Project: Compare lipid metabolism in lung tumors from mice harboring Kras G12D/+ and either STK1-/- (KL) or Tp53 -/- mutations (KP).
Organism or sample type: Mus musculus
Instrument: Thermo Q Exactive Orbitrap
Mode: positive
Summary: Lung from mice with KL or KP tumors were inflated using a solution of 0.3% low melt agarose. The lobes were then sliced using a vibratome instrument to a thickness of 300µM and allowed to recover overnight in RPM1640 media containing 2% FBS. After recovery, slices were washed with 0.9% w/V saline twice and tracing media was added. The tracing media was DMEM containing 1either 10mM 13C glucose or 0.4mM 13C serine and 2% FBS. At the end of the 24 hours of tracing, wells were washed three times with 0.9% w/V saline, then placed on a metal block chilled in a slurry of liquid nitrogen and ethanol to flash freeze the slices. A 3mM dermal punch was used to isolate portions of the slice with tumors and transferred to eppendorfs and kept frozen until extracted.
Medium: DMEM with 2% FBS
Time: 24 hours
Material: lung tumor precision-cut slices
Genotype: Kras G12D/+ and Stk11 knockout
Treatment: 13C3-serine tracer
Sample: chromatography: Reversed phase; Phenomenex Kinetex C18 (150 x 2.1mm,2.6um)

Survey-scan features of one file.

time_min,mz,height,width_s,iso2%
14.47,661.516,8.5e5,6,-
14.47,921.696,7.3e5,16,-
14.47,1005.869,6.7e5,25,-
14.48,846.292,1.4e6,6,57
14.48,941.680,1.0e6,7,-
14.48,584.561,7.8e5,23,-
14.48,654.615,6.5e5,8,-
14.49,695.558,1.5e6,6,-
14.49,886.821,7.9e5,37,-
14.50,857.779,3.5e6,20,-
14.50,906.791,1.9e6,21,-
14.50,1010.890,7.0e5,36,-
14.50,660.525,6.4e5,6,-
14.50,945.714,2.1e6,9,-
14.50,673.576,1.6e6,7,-
14.50,874.630,1.4e6,6,-
14.51,675.496,6.6e5,5,-
14.52,653.549,6.0e6,12,-
14.52,856.775,5.5e6,23,-
14.52,948.883,2.1e6,28,-
14.52,659.522,1.5e6,7,-
14.52,619.506,1.0e6,5,-
14.52,549.488,8.0e5,12,-
14.52,669.521,6.5e5,7,-
14.53,991.758,4.8e6,12,-
14.53,613.555,2.1e6,8,-
14.53,838.712,9.7e5,7,-
14.53,999.724,6.9e5,13,-
14.53,1184.076,6.6e5,5,-
14.54,856.724,1.5e6,6,-
14.55,716.619,2.6e6,9,14
14.55,654.553,2.4e6,12,-
14.55,714.603,1.3e6,6,-
14.56,990.755,5.9e6,12,-
14.56,672.626,5.3e6,7,-
14.56,674.633,4.7e6,6,7
14.56,673.629,4.5e6,6,-
14.56,944.710,3.2e6,9,-
14.56,634.640,2.4e6,10,-
14.56,666.639,1.3e6,7,-
14.56,633.573,1.3e6,9,-
14.56,907.794,1.2e6,23,-
14.56,1324.271,9.4e5,4,59
14.56,998.720,9.2e5,11,-
14.56,946.717,6.8e5,7,-
14.56,711.699,6.0e5,5,-
14.57,828.648,6.8e6,7,15
14.57,929.827,5.0e6,26,-
14.57,733.538,4.9e6,6,12
14.57,749.512,1.5e6,5,-
14.57,851.697,1.4e6,11,-
14.57,811.794,7.5e5,22,-
14.57,1323.266,7.1e5,4,-
14.57,1301.285,6.5e5,5,85
14.57,629.550,7.2e6,6,-
14.57,926.817,3.9e6,26,-
14.57,858.782,1.3e6,18,-
14.57,850.689,1.0e6,18,-
14.58,916.677,3.1e6,7,-
14.58,651.533,2.3e6,6,-
14.58,658.611,1.8e6,6,-
14.58,958.882,1.3e6,30,-
14.58,1009.890,1.2e6,39,-
14.58,694.670,8.7e5,6,-
14.59,855.667,7.6e5,7,-
14.59,855.728,6.5e5,32,-
14.60,656.570,5.4e6,13,8
14.61,677.548,7.2e6,6,10
14.61,878.664,9.8e5,9,-
14.62,666.603,4.6e6,16,-
14.62,826.635,2.3e6,13,-
14.62,637.556,1.3e6,6,-
14.62,810.791,1.3e6,21,-
14.62,693.522,9.9e5,6,-
14.62,1000.833,9.5e5,19,-
14.62,1498.411,6.1e5,20,-
14.63,861.731,7.8e5,17,-
14.63,882.759,6.6e5,18,-
14.64,847.678,7.0e5,26,-
14.64,839.753,6.3e5,14,-
14.64,893.680,2.3e6,10,-
14.64,832.679,1.3e6,10,-
14.65,920.711,6.1e6,12,18
14.65,671.558,7.7e5,15,-
14.66,645.637,1.2e6,7,-
14.66,740.619,1.1e6,6,-
14.66,1398.953,6.5e5,9,-
14.67,892.677,4.3e6,9,-
14.67,1006.880,1.1e6,43,-
14.67,1500.410,9.7e5,15,-
14.68,607.566,3.6e6,9,11
14.68,833.734,1.5e6,27,56
14.68,840.756,6.1e5,14,-
14.69,622.577,2.0e6,14,-
14.69,884.766,1.0e6,25,-
14.69,1414.976,9.8e5,8,-
14.69,831.757,8.6e5,13,-
14.69,898.785,6.2e5,14,-
14.70,589.555,2.3e6,8,-
14.70,881.756,1.1e6,17,-
